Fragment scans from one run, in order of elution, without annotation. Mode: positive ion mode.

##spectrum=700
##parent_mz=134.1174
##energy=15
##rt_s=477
M/Z          abundance
134.1190     100
133.0754     21

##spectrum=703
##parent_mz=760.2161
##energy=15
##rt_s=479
M/Z          abundance
760.2227     14
507.1075     12
430.0951     14
417.0364     14
416.0292     14
415.0373     18
356.0699     19
355.0677     16
343.0159     47
343.0089     20
342.0174     35
341.0190     34
341.0135     18
328.9655     20
326.9670     22
326.9565     13
283.0475     61
282.0546     27
282.0495     41
281.0507     100
281.0440     27
267.0000     33
222.0868     14
221.0829     77
207.0324     23
176.8753     15
147.0668     26
147.0626     17

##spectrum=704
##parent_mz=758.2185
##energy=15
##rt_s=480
M/Z          abundance
758.2199     13
503.1043     13
429.0878     12
415.0368     13
357.0601     4
355.0692     11
343.0142     9
342.0223     6
342.0128     6
341.0179     49
326.9654     13
299.0603     4
283.0488     13
282.0505     17
281.0502     100
266.9988     16
265.0188     6
225.0414     4
222.0856     8
221.0847     23
207.0314     14
149.0450     8
147.0665     23

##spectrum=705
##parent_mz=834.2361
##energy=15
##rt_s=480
M/Z          abundance
834.2342     21
429.0871     9
415.0359     14
400.9799     12
358.0626     9
357.0659     76
356.0740     36
356.0641     31
355.0697     92
342.0186     21
341.0157     38
326.9662     21
284.0543     13
283.0486     22
282.0509     45
281.0497     100
268.9980     21
268.0043     12
267.9979     17
266.9985     43
240.0985     9
225.0454     10
223.0833     18
222.0914     12
222.0844     9
221.0854     66
207.0343     15
148.0662     14

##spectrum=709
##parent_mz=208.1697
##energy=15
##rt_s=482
M/Z          abundance
208.1675     100
194.1488     6
193.1460     72
192.8935     5
192.1374     70
191.9755     4
179.1295     4
178.1600     4
178.1246     38
178.1179     23
177.1104     6
176.1070     18
176.0650     5
169.8391     5
165.1156     13
165.1113     4
163.0939     7
163.0067     8
162.0924     22
151.1217     4
143.0734     4
138.1127     7
136.1308     4
136.0772     4
126.9505     10
126.0219     8
107.0748     4
105.0491     8

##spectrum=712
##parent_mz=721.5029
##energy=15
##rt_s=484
M/Z          abundance
695.5588     40
693.4084     83
665.8694     60
662.6585     42
604.3672     58
579.7791     75
559.5497     100
555.2507     44
548.8651     60
491.0345     71
478.9698     52
475.3998     48
474.2808     67
457.3760     40
447.0506     44
411.3515     40
400.8910     46
399.2984     42
397.3760     40
393.3861     42
333.1560     58
321.0534     42
245.9191     67
218.0127     58
199.1012     67
197.0627     56
176.8751     71
160.9030     87

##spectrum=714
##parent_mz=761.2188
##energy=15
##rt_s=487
M/Z          abundance
660.0864     59
621.2012     13
505.1035     19
500.1085     17
431.0948     17
431.0774     21
417.0288     12
355.0674     15
343.0140     48
342.0236     22
342.0125     16
341.0140     24
327.9616     25
326.9669     12
325.9891     15
324.9853     12
284.0524     28
283.0480     74
282.0513     49
281.0511     100
221.0862     32
208.0335     12
207.0327     27
149.0427     12
148.0654     30
147.0691     22
147.0651     34
133.0114     14

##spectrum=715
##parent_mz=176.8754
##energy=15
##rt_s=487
M/Z          abundance
164.8232     100
160.0850     59
151.0223     56
133.0901     56
123.0897     70
120.9845     78
115.0547     96
107.0495     77
105.8962     70

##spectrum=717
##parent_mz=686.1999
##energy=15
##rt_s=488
M/Z          abundance
638.3376     18
431.0852     17
431.0732     25
430.0867     36
429.0849     25
400.9899     18
370.0977     14
357.0695     17
356.0702     47
355.0729     49
344.8212     14
344.0178     33
344.0083     23
343.0145     54
342.0187     69
341.0203     100
341.0109     40
326.9859     20
281.0501     58
268.9971     25
266.9995     56
222.0840     25
221.0839     60
208.0356     15
207.2207     14
207.0367     32
144.9276     23
133.0867     14

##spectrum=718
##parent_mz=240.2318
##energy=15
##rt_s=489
M/Z          abundance
240.2351     63
221.1652     100
211.1366     34
210.1089     54
199.1324     40
195.0108     31
192.9857     31
192.9797     37
177.1362     60
167.0798     38
162.0947     46
158.1154     56
156.0446     56
150.0912     58
147.0920     29
144.0795     56
141.1070     63
140.1458     37
140.0463     33
132.0463     48
127.0594     40
124.0760     35
122.0997     54
118.0651     38
111.8872     42
111.1240     40
111.0777     44
108.0460     44

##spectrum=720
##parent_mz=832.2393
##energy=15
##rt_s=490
M/Z          abundance
832.2343     29
503.1103     9
430.0847     5
429.0827     7
415.0373     6
415.0306     8
401.9797     6
400.9828     10
358.0717     4
357.0682     16
356.0707     34
355.0697     100
342.0170     10
341.0155     29
326.9684     14
283.0492     13
282.0515     15
281.0506     72
268.0009     10
266.9983     45
223.0775     5
222.0848     8
221.0845     50
207.0345     15
207.0290     5
149.0450     7
147.0656     21

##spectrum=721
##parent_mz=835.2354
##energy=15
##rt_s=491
M/Z          abundance
835.2261     15
431.0829     18
358.0593     15
357.0676     66
356.0673     62
355.0692     38
343.0190     38
342.0180     25
341.0133     15
329.9644     11
326.9652     17
283.0472     55
282.0543     22
282.0486     36
281.0509     100
269.0041     13
268.9972     18
268.0019     15
266.9996     19
223.0843     18
222.0839     23
221.0852     53
221.0802     15
209.0310     11
205.0562     12
158.8046     12
149.0612     16
147.0658     27

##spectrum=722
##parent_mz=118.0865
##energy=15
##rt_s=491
M/Z          abundance
118.0838     86
114.5481     100
102.0928     73

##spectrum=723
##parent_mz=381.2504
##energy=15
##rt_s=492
M/Z          abundance
381.2539     54
381.2449     53
362.2876     55
356.0194     75
350.0945     61
345.2545     70
342.0249     61
327.9666     59
325.2399     77
324.9812     100
323.2462     44
317.2998     77
305.1604     46
282.2464     62
280.1996     55
280.1597     46
260.9046     45
252.1305     77
251.0563     48
210.1483     46
181.0659     80
176.8800     85
170.0970     70
170.0791     53
144.9240     55
137.0815     73
114.0915     55
110.0620     89

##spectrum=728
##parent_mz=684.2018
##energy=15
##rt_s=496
M/Z          abundance
684.2042     21
431.0966     7
430.0960     10
430.0853     13
429.0906     29
429.0797     22
357.0643     7
356.0739     11
355.0685     22
355.0582     11
343.0253     8
343.0128     21
342.0164     42
341.0167     100
324.9841     15
281.0512     24
281.0447     8
267.0554     6
267.0021     18
265.0194     7
222.0851     9
221.0890     22
221.0827     16
214.8074     8
208.0324     10
207.0316     43
148.0671     7
147.0654     37

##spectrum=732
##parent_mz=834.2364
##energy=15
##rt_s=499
M/Z          abundance
834.2372     29
503.1132     6
431.0893     10
417.0332     11
415.0359     12
358.0645     13
357.0681     70
356.0701     95
355.0693     95
343.0161     8
342.0212     22
342.0145     6
341.0175     28
326.9657     14
283.0486     10
282.0529     37
281.0506     100
268.9997     9
268.0041     7
267.9972     15
266.9980     31
223.0804     11
222.0850     12
221.0833     43
207.0374     8
207.0304     25
149.0455     6
147.0662     20

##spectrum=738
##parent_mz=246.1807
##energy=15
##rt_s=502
M/Z          abundance
246.1817     32
231.1481     19
224.2520     11
218.1937     11
214.1066     14
210.9936     11
209.0371     25
207.0366     51
204.1113     11
201.0656     13
191.0003     27
189.0229     14
184.0844     15
175.0833     12
175.0641     11
173.0562     13
164.0958     11
156.0675     10
150.0693     12
148.0840     10
134.1191     12
130.0894     11
125.8570     11
125.0785     12
120.0429     11
117.1031     100
115.0535     18
100.0741     17

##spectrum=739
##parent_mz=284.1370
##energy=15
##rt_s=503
M/Z          abundance
278.8163     38
270.8996     31
269.1720     56
268.2980     38
265.0201     69
258.1295     38
253.8076     33
252.9657     52
252.9479     54
251.9690     100
250.9864     61
250.9709     35
250.9638     72
224.9330     51
222.9402     40
222.1012     33
210.0867     49
190.1471     69
187.1190     30
178.9658     66
178.1343     45
155.9606     46
147.9018     37
146.0747     29
141.0698     36
140.9896     42
112.0404     37
100.0768     29

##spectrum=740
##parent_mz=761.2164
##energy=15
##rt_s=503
M/Z          abundance
761.2161     10
745.4154     11
514.0359     10
505.1042     19
417.0359     16
416.0371     12
415.0375     22
358.0697     16
357.0695     11
355.0712     13
344.0145     13
343.0172     41
343.0066     10
342.0144     18
341.0186     56
326.9811     11
326.9653     11
284.0514     14
283.0583     21
283.0486     97
282.0513     69
281.0508     100
266.9999     17
223.0835     17
222.0823     14
221.0848     49
207.0315     28
147.0652     29

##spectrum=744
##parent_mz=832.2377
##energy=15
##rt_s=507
M/Z          abundance
832.2358     20
504.1067     5
503.1047     7
430.0867     7
429.0920     5
416.0359     6
415.0369     10
415.0300     5
401.9843     5
400.9837     12
357.0673     22
356.0693     29
355.0695     100
343.0185     5
342.0171     11
341.0194     22
341.0122     9
326.9652     18
283.0492     10
282.0566     7
282.0491     16
281.0512     87
267.9979     11
266.9994     42
222.0842     12
221.0843     42
207.0325     19
147.0663     15

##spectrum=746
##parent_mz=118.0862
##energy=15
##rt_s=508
M/Z          abundance
118.3116     100

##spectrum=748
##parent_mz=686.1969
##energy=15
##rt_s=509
M/Z          abundance
686.2038     18
431.0877     52
430.0913     24
430.0846     32
429.0909     25
429.0829     22
401.9939     24
397.0990     15
357.0642     28
356.0626     40
355.0744     64
344.0127     23
343.0161     76
342.0186     75
341.0161     89
283.0479     27
282.0538     16
282.0494     35
281.0508     42
268.9921     19
266.9986     77
222.0845     56
221.0860     94
221.0801     22
209.0284     32
207.0322     57
147.0622     15
144.9409     100

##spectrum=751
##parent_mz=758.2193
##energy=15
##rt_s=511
M/Z          abundance
758.2178     15
504.1073     8
503.1140     5
503.1053     9
430.0869     9
429.0882     12
417.0341     5
416.0307     5
415.0353     16
356.0738     5
355.0694     21
343.0198     6
342.0184     18
341.0174     50
328.9605     4
326.9674     16
299.0624     6
283.0505     12
283.0448     5
282.0529     28
281.0506     100
266.9987     13
222.0847     7
221.0892     12
221.0834     22
207.0322     22
149.0450     10
147.0662     22

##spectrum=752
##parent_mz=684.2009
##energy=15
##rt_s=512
M/Z          abundance
684.2061     16
523.1982     6
431.0896     5
430.0871     18
429.0863     48
429.0617     4
400.9791     6
356.0689     14
355.0690     28
343.0216     6
343.0132     6
342.0172     32
341.0164     100
324.9853     24
281.0530     33
266.9992     45
221.0837     34
209.0281     4
208.0333     10
207.0315     33
149.0453     9
147.0663     29
144.9320     5

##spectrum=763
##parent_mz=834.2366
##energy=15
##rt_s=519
M/Z          abundance
834.2378     13
430.0847     7
417.0396     12
415.0346     10
401.9847     9
400.9801     8
358.0670     13
357.0696     37
357.0608     10
356.0702     62
355.0681     100
343.0144     19
342.0146     9
341.0183     29
326.9613     12
283.0476     24
282.0568     18
282.0483     26
281.0511     83
268.9923     9
267.9963     9
267.0006     23
266.9937     10
222.0849     9
221.0838     44
207.0316     23
148.0650     7
147.0652     26

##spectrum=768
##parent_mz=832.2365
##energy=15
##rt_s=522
M/Z          abundance
832.2363     14
504.1059     5
430.0868     6
429.0856     11
416.0311     5
415.0349     10
400.9830     13
357.0657     17
356.0709     29
356.0643     12
355.0687     100
342.0178     7
341.0172     31
327.9635     7
326.9691     4
326.9622     6
283.0526     6
282.0522     13
281.0504     77
267.9993     8
266.9987     34
265.0182     4
223.0815     5
222.0847     12
221.0839     35
207.0316     18
149.0451     5
147.0648     22

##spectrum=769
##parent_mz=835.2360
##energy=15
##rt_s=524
M/Z          abundance
835.2325     34
505.1087     10
430.0850     11
402.9848     15
358.0668     27
357.0692     97
356.0713     41
356.0640     34
355.0683     100
343.0126     9
341.0163     23
341.0098     9
328.9623     11
326.9658     12
285.0088     10
284.0534     13
283.0486     37
282.0505     33
281.0520     74
281.0447     21
268.9962     27
266.9985     44
223.0816     26
222.0909     16
222.0845     12
221.0850     73
207.0343     14
147.0645     24

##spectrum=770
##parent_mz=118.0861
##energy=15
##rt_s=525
M/Z          abundance
118.0881     41
118.0837     100

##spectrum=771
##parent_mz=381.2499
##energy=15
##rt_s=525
M/Z          abundance
363.2474     100
342.0143     69
341.0190     64
339.3072     58
338.7881     51
324.9829     47
324.2367     47
323.1864     49
322.1851     36
283.9340     42
273.2572     36
267.1156     40
266.0226     40
250.9639     76
245.1134     55
241.2355     36
240.2305     82
240.1391     38
226.0071     42
219.1341     47
212.1410     45
212.1078     87
182.1159     47
170.0933     45
167.0853     80
160.9017     55
157.1024     58
104.0639     60

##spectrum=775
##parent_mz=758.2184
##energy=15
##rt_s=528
M/Z          abundance
758.2192     17
504.1056     8
503.1046     13
431.0833     6
430.0888     5
429.0885     16
416.0377     10
415.0423     6
415.0328     13
357.0684     5
356.0726     7
355.0701     22
343.0130     10
342.0169     21
341.0174     64
326.9648     21
324.9892     5
283.0509     9
283.0419     5
282.0516     30
281.0501     100
266.9999     12
222.0882     7
221.0834     26
207.0318     23
147.0653     29

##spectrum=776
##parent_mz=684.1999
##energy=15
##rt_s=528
M/Z          abundance
684.2020     26
432.0907     10
431.0884     10
430.0854     23
429.0919     22
429.0816     23
402.9831     8
400.9865     11
357.0646     10
355.0672     27
343.0163     23
342.0226     18
342.0145     23
341.0178     100
324.9857     21
285.0103     5
282.0515     9
281.0572     6
281.0498     22
269.0008     9
267.9990     10
266.9988     41
265.0220     5
221.0853     25
221.0798     14
208.0322     11
207.0331     33
147.0656     29

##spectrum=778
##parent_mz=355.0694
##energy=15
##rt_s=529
M/Z          abundance
350.2965     9
342.2443     7
341.0876     14
340.0406     8
328.2141     11
326.9693     13
326.9608     20
324.9849     33
310.9679     11
286.0078     9
269.0002     29
267.9999     14
266.9962     100
257.2697     8
251.9686     11
250.9679     40
231.0950     9
225.1700     8
224.9360     9
222.9376     7
186.1131     9
185.0694     13
173.1309     7
164.1060     7
152.0719     10
141.9105     7
135.0974     7
130.0846     9

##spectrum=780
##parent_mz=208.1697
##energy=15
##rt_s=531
M/Z          abundance
208.1691     100
198.2237     3
194.1453     3
193.1718     7
193.1460     55
193.1302     7
193.0900     3
192.1380     60
179.1167     6
178.1216     23
177.1143     7
177.0822     8
176.1059     25
165.1169     7
163.1268     4
162.0942     7
162.0893     8
150.0894     4
149.1588     4
148.0738     5
140.9810     4
135.0772     3
130.0422     5
128.8894     3
124.0857     3
109.9431     3
104.1159     2
100.0646     4

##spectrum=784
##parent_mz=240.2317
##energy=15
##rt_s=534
M/Z          abundance
226.1641     43
226.0923     38
224.1277     53
222.0817     41
221.0807     43
214.1214     36
214.0938     57
212.1473     60
210.1283     36
208.0338     81
198.1046     100
195.1136     48
192.9847     45
191.0014     38
183.1120     41
181.1685     36
175.0919     69
172.0875     50
165.0677     36
158.0905     43
153.0910     53
153.0699     34
150.0772     33
149.0745     95
128.1427     40
117.1024     50
108.0680     50
105.0667     53

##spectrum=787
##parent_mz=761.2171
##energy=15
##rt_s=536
M/Z          abundance
761.2098     16
506.1035     25
505.1028     19
504.1103     14
431.0953     16
431.0797     20
429.0800     14
417.0322     35
415.0285     16
357.0589     17
355.0727     17
344.0159     20
343.0158     81
341.0205     22
341.0104     12
328.9635     31
326.9680     18
283.0478     70
282.0522     84
281.0503     100
267.9957     14
266.9995     22
223.0790     13
221.0834     72
209.0266     14
208.0342     16
207.0331     33
147.0636     17

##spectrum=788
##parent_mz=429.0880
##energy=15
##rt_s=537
M/Z          abundance
400.2747     11
396.8101     13
356.3294     11
348.3360     10
348.3224     18
342.0215     16
341.0647     10
341.0149     57
340.6940     18
326.9773     9
326.9619     16
325.9852     19
324.9825     22
315.8065     11
312.3298     16
311.2959     100
295.7825     9
283.2826     9
213.1290     14
208.9561     11
207.0339     25
190.9997     13
189.1161     9
181.0654     10
151.0238     10
147.0666     31
147.0625     24
115.0653     11

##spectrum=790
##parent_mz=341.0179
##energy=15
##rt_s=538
M/Z          abundance
341.0198     9
339.2067     5
327.2426     7
326.9659     35
296.9194     10
295.9384     8
295.2771     6
294.9427     5
281.2960     8
281.2119     5
265.0231     6
257.1051     5
249.0253     5
248.9877     7
241.2336     23
240.2317     100
226.9253     6
214.2185     6
212.2411     5
207.1175     6
205.1334     5
180.9402     9
180.1189     5
173.0975     7
159.1199     10
155.1614     9
129.0698     5
111.1261     5

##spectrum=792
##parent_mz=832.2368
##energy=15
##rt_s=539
M/Z          abundance
832.2444     11
832.2261     6
503.1053     5
430.0872     6
429.0863     8
416.0363     5
415.0419     6
415.0320     15
400.9834     13
357.0677     22
356.0693     33
355.0769     22
355.0681     100
342.0137     5
341.0183     31
327.9648     5
326.9629     10
283.0505     8
283.0441     7
282.0504     26
281.0508     90
267.9981     10
266.9986     45
222.0861     12
221.0845     59
207.0319     19
149.0477     6
147.0661     21

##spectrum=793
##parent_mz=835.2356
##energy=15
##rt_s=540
M/Z          abundance
835.2328     28
418.0367     16
417.0392     20
415.0331     14
358.0666     31
357.0758     42
357.0638     81
356.0703     93
355.0698     91
343.0170     31
342.0233     11
341.0181     39
328.9583     17
284.0476     18
283.0469     53
282.0488     25
281.0510     100
268.9943     28
267.9967     27
266.9979     29
223.0818     48
222.0910     11
222.0846     24
221.0859     50
221.0798     23
207.0310     23
148.0663     18
147.0648     39

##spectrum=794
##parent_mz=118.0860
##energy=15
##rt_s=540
M/Z          abundance
108.0717     100

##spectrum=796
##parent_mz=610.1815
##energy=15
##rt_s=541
M/Z          abundance
555.4260     8
538.2426     8
468.4047     9
402.3550     12
400.9901     12
365.7284     13
357.0659     15
356.0724     9
356.0616     27
355.0696     100
342.0168     10
282.0517     9
281.2988     9
281.0517     57
267.9970     22
266.9983     73
265.0169     17
248.9872     16
222.0896     13
222.0817     8
221.0839     52
207.1176     12
207.0372     8
207.0310     11
151.0217     10
149.0451     13
147.0687     17
147.0651     17

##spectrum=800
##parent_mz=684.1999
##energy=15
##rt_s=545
M/Z          abundance
684.2062     6
431.0844     9
430.0920     10
430.0846     11
429.0867     37
429.0790     12
402.9825     5
400.9835     6
357.0665     7
356.0723     7
356.0650     6
355.0699     30
344.0089     4
343.0197     8
342.0173     34
341.0177     100
324.9843     19
282.0508     7
281.0516     24
267.0008     22
265.0184     4
241.8152     7
225.0380     5
221.0858     37
208.0332     5
207.0310     31
149.0449     7
147.0662     24

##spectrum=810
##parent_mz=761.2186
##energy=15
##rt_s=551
M/Z          abundance
506.1010     13
505.0989     18
432.0843     26
431.0840     12
417.0387     17
416.0358     10
357.0670     18
356.0703     14
355.0731     13
355.0671     13
343.0145     54
342.0217     36
342.0155     15
341.0167     36
327.9635     15
326.9665     17
284.0487     30
283.0463     65
282.0548     52
282.0454     18
281.0521     100
267.9978     20
266.9966     11
223.0830     12
221.0869     21
209.0287     10
207.0322     17
147.0661     31

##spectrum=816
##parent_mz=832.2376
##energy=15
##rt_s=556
M/Z          abundance
832.2386     17
429.0910     8
429.0821     5
416.0376     9
415.0375     11
401.9855     9
400.9862     12
357.0678     23
356.0715     25
356.0636     10
355.0690     100
342.0139     6
341.0170     33
327.9666     5
326.9636     15
283.0476     7
282.0554     6
282.0479     10
281.0508     89
267.9980     10
266.9985     37
223.0820     7
222.0838     5
221.0842     48
207.0345     12
207.0293     9
149.0451     8
147.0661     22

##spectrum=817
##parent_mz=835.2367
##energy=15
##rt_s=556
M/Z          abundance
573.9370     23
417.0393     13
415.0357     18
358.0646     25
357.0723     38
357.0604     36
356.0684     84
355.0695     100
343.0136     17
342.0132     16
341.0228     37
327.9662     20
283.0529     19
283.0445     25
282.0533     24
281.0502     71
268.9929     24
267.9999     16
266.9989     53
223.0798     22
222.0853     22
221.0868     47
221.0805     29
209.0281     16
208.0328     15
207.0324     14
194.9063     64
147.0649     18

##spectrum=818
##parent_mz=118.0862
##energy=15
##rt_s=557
M/Z          abundance
118.0863     100
100.6691     40

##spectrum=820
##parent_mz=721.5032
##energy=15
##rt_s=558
M/Z          abundance
718.4501     46
691.3428     80
690.3306     86
687.0067     54
682.5486     48
667.1617     79
664.1678     55
635.7455     58
635.5103     51
610.2927     62
551.4951     79
550.1437     63
548.6145     40
544.2675     68
491.3197     54
478.3927     40
445.8663     60
421.3441     63
388.4482     42
341.0165     54
309.1323     45
264.2643     52
247.2072     75
245.1327     49
194.0894     52
160.9005     100
145.1015     42
100.1137     40

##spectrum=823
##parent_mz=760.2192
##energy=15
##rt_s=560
M/Z          abundance
760.2241     13
504.1075     13
431.0856     14
430.0913     6
429.0853     10
417.0322     7
415.0386     7
357.0641     12
355.0681     17
343.0158     20
342.0197     45
341.0174     37
326.9653     16
283.0538     16
283.0458     25
282.0507     47
281.0501     100
266.9979     9
223.0821     9
222.0849     13
221.0849     25
209.0275     7
208.0326     14
207.0349     14
207.0292     11
149.0435     15
148.0682     14
147.0667     29

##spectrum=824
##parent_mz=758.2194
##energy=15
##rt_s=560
M/Z          abundance
758.2201     7
505.1017     5
503.1044     15
430.0876     9
429.0867     10
416.0364     6
415.0354     15
356.0695     4
355.0702     13
343.0147     7
342.0177     15
341.0169     39
326.9664     14
324.9881     4
283.0479     12
282.0513     22
281.0509     100
268.0002     5
267.0001     10
222.0866     5
221.0848     28
208.0310     5
207.0312     18
149.0444     9
147.0657     14

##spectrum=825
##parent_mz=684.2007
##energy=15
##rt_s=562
M/Z          abundance
684.2000     12
431.0928     5
431.0788     4
430.0884     17
430.0778     5
429.0862     49
400.9857     15
359.0276     9
356.0697     12
355.0680     29
343.0154     11
342.0187     19
341.0181     100
326.9690     5
324.9844     11
283.0479     4
282.0510     7
281.0534     11
281.0466     8
267.0020     14
223.0805     7
222.0901     5
221.0836     34
209.0249     5
208.0333     5
207.0313     35
147.0661     17
147.0623     6

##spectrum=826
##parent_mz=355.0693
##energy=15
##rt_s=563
M/Z          abundance
355.0680     10
339.1810     27
325.1729     10
324.9824     15
298.1772     19
284.0971     11
269.9769     10
268.9758     19
268.0043     11
267.9968     23
267.9914     20
267.0006     100
264.0798     11
251.0575     10
250.9753     13
250.9668     62
240.9459     13
232.1564     12
230.1561     10
229.1539     11
225.1728     11
225.1391     10
196.1279     10
196.1142     12
178.9637     11
165.1154     11
158.0851     22
124.0769     11

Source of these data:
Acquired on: Waters SYNAPT G2-S
